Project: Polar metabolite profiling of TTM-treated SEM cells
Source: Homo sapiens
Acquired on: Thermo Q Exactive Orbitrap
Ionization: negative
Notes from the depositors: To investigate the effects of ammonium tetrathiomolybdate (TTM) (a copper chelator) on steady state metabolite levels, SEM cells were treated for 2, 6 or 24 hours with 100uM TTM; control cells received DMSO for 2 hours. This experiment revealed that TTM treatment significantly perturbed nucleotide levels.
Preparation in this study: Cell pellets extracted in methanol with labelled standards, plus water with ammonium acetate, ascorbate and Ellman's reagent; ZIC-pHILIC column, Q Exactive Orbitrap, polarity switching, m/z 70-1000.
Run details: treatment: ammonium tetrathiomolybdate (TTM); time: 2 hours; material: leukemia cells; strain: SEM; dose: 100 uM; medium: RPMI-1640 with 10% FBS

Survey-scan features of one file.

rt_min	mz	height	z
10.88	191.019	2.5e7	1
10.88	351.037	7.5e6	-
10.88	565.048	6.0e6	1
10.90	207.014	1.1e8	1
10.90	94.980	1.0e7	-
10.92	135.030	4.1e8	1
10.92	415.036	4.9e6	1
10.92	261.024	4.0e6	-
10.94	423.022	3.0e8	1
10.94	422.026	7.2e7	-
10.96	279.035	6.4e6	1
11.01	104.035	3.8e6	-
11.03	273.024	9.9e6	1
11.03	176.020	4.5e6	1
11.05	94.980	1.2e7	-
11.05	309.046	6.8e6	1
11.05	221.030	5.0e6	-
11.09	153.996	1.3e7	-
11.11	136.033	1.1e7	-
11.15	153.996	1.4e7	-
11.15	249.025	4.9e6	1
11.17	305.051	4.5e6	-
11.19	182.009	5.8e6	1
11.21	341.072	6.0e6	1
11.25	72.993	6.1e6	-
11.25	304.995	5.0e6	-
11.27	335.006	8.2e7	1
11.27	334.010	2.0e7	-
11.30	263.021	7.4e6	1
11.32	246.990	1.6e8	1
11.32	245.993	4.0e7	-
11.32	358.938	6.2e6	1
11.32	203.000	4.8e6	1
11.34	118.998	3.5e8	1
11.34	75.009	1.5e7	1
11.34	149.009	8.5e6	1
11.34	72.993	7.7e6	1
11.34	280.960	5.7e6	1
11.40	291.016	4.1e6	1
11.46	153.997	1.3e7	-
11.46	105.019	7.6e6	-
11.48	165.040	2.7e7	-
11.48	94.980	9.6e6	-
11.48	335.042	8.4e6	-
11.48	303.035	4.5e6	1
11.50	88.988	3.4e7	-
11.52	337.021	1.7e7	1
11.52	425.037	5.8e6	1
11.52	336.025	4.3e6	-
11.54	88.988	2.3e8	1
11.56	209.030	3.8e7	1
11.56	279.035	6.3e6	1
11.58	165.040	6.6e7	1
11.58	427.053	7.3e6	1
11.60	304.995	1.2e7	1
11.60	147.030	4.0e6	-
11.63	88.988	4.1e8	1
11.63	307.011	5.3e7	1
11.63	298.916	3.2e7	-
11.63	148.954	1.9e7	1
11.63	306.015	1.3e7	-
11.63	277.000	9.1e6	1
11.63	179.019	8.0e6	-
11.63	233.010	4.8e6	1
11.63	132.995	4.5e6	-
11.63	397.043	4.3e6	1
11.69	220.939	8.1e7	-
11.69	204.979	5.9e6	-
11.71	88.988	3.8e8	-
11.75	482.960	1.3e7	1
11.81	153.996	1.3e7	-
11.81	105.019	5.4e6	-
11.87	276.036	4.1e6	1
11.89	115.003	3.9e6	1
11.91	232.046	1.2e7	1
11.91	219.014	9.4e6	1
11.91	337.022	4.0e6	-
11.91	246.990	3.8e6	-
11.97	88.988	1.7e8	-
12.01	248.041	4.1e7	1
12.01	204.051	2.1e7	1
12.08	481.977	4.6e6	1
12.10	221.030	2.5e7	1
12.14	191.019	4.6e7	-
12.14	153.996	2.0e7	-
12.20	246.990	1.4e7	-
12.20	263.021	4.8e6	-
12.20	337.021	4.7e6	-
12.28	153.997	3.1e7	-
12.28	249.025	9.5e6	1
12.40	88.988	3.1e7	-
12.42	153.997	4.0e7	-
12.42	319.030	3.0e7	1
12.42	135.030	1.1e7	-
12.48	197.986	6.7e7	1
12.48	123.999	4.6e6	1
12.50	153.997	3.9e7	1
12.50	106.996	7.6e6	1
12.55	203.019	5.1e6	1
12.57	88.988	2.3e7	-
12.57	118.998	8.3e6	-
12.59	117.019	8.0e6	1
12.61	307.030	2.4e7	1
12.61	129.019	5.4e6	1
12.63	135.030	2.4e7	-
12.63	263.021	1.7e7	-
12.63	246.990	7.7e6	-
12.63	364.990	4.9e6	1
12.63	105.019	4.8e6	-
12.63	262.025	4.4e6	-
12.67	349.041	1.0e7	1
12.73	521.982	4.0e6	1
12.81	337.041	2.0e7	1
12.83	189.004	3.4e7	1
12.83	94.980	1.2e7	-
12.91	197.009	4.6e6	1
12.93	116.983	8.4e6	1
13.03	159.030	7.1e6	-
13.13	231.014	1.7e7	1
13.13	307.030	1.6e7	-
13.13	159.030	1.2e7	1
13.20	277.020	2.1e7	1
13.20	135.030	8.4e6	-
13.26	279.052	5.5e6	-
13.42	135.030	9.3e6	-
13.58	320.062	2.6e7	1
13.58	302.051	1.0e7	1
13.68	279.052	2.3e7	-
13.68	364.990	6.9e6	-
13.68	105.019	4.8e6	-
13.74	88.988	9.4e6	-
13.78	157.014	4.2e6	1
14.39	173.104	4.8e6	-
14.50	194.906	6.5e6	-
14.66	135.030	2.5e7	-
14.66	279.052	1.7e7	-
14.66	309.063	5.7e6	-
14.66	278.056	4.6e6	-
14.66	249.042	4.5e6	-
14.66	364.991	3.9e6	1
14.70	172.958	4.9e6	-
14.76	88.988	9.5e6	-
15.06	271.009	2.1e7	1
15.12	172.958	6.1e6	-
15.17	135.030	1.1e7	-
15.33	172.958	5.5e6	-
15.37	410.960	3.9e6	1
15.43	172.958	6.1e6	-
15.49	94.980	1.2e7	-
15.77	172.958	5.5e6	-
15.87	94.980	1.2e7	-
16.26	94.980	1.1e7	-
16.36	172.958	6.7e6	-
16.46	172.958	6.8e6	-
16.58	94.980	1.2e7	-
16.70	172.958	8.7e6	-
16.72	94.980	1.2e7	-
16.88	278.056	4.1e6	-
16.90	135.030	2.2e7	1
16.90	279.052	1.6e7	-
16.90	249.042	8.6e6	-
16.90	165.040	5.2e6	1
16.90	309.063	4.7e6	-
16.90	364.991	4.1e6	1
16.90	396.960	4.0e6	1
17.00	94.980	1.2e7	-
17.00	172.958	8.6e6	-
17.16	279.052	1.1e7	1
17.16	249.042	5.4e6	1
17.22	94.980	1.2e7	-
17.46	94.980	1.2e7	-
17.58	165.040	7.7e6	1
17.58	279.052	6.7e6	1
17.58	153.997	5.4e6	-
17.58	364.991	4.1e6	1
17.76	94.981	1.0e7	-
17.90	94.980	1.1e7	-
18.18	162.960	4.2e6	-
18.24	135.030	7.6e6	-
18.24	153.997	4.0e6	-
18.28	166.957	8.8e6	-
18.30	162.960	6.0e7	-
18.30	122.967	2.2e7	-
18.32	135.030	9.6e6	-
18.32	80.012	5.5e6	-
18.43	94.980	9.9e6	-
18.47	144.975	6.6e6	1
18.47	171.960	6.5e6	-
18.49	268.924	4.6e7	1
18.49	930.691	4.6e6	1
18.51	440.860	3.4e7	1
18.51	166.957	2.9e7	1
18.51	506.831	2.0e7	1
18.51	546.823	1.2e7	1
18.51	824.727	9.2e6	1
18.51	140.978	8.6e6	-
18.51	718.762	5.6e6	-
18.51	559.814	3.8e6	-
18.53	162.960	1.6e8	-
18.53	228.931	1.5e8	1
18.53	334.896	8.7e7	1
18.53	400.867	8.5e7	1
18.53	294.903	6.8e7	1
18.53	122.967	5.0e7	-
18.53	188.939	4.9e7	1
18.53	100.985	4.2e7	-
18.53	347.885	2.3e7	1
18.53	367.882	1.9e7	1
18.53	184.968	1.1e7	-
18.53	206.949	7.2e6	1
18.53	312.914	6.6e6	1
18.53	144.975	6.3e6	1
18.53	145.983	4.5e6	1
18.53	269.958	4.2e6	1
18.53	96.988	4.2e6	-
18.55	612.798	1.6e7	1
18.55	202.952	5.5e6	-
18.55	343.896	4.9e6	1
18.57	80.012	9.2e6	-
18.57	277.924	7.9e6	-
18.57	171.960	6.7e6	-
18.72	153.996	5.3e6	-
18.72	144.975	4.9e6	-
18.74	197.986	9.6e6	1
18.74	80.012	7.3e6	-
18.87	197.986	9.7e6	-
18.87	135.030	6.9e6	-
18.93	310.877	7.5e6	1
18.93	350.870	5.4e6	1
18.93	416.841	4.4e6	1
18.97	244.905	1.3e7	1
19.07	204.913	1.4e7	1
19.07	178.934	9.6e6	-
19.09	220.887	9.8e6	1
19.09	260.879	6.7e6	1
19.09	138.941	6.7e6	-
19.09	182.931	5.7e6	-
19.09	326.851	4.7e6	1
19.11	94.980	9.2e6	-
19.11	139.975	4.8e6	-
19.11	160.949	4.4e6	1
19.13	116.959	1.1e7	1
19.20	135.030	1.8e7	1
19.20	197.986	1.1e7	1
19.20	153.997	1.0e7	1
19.20	165.040	6.8e6	1
19.50	394.965	2.7e7	1
19.50	135.030	1.9e7	1
19.50	197.986	1.2e7	1
19.50	153.997	1.1e7	1
19.50	165.040	6.6e6	1
19.52	94.980	9.1e6	-
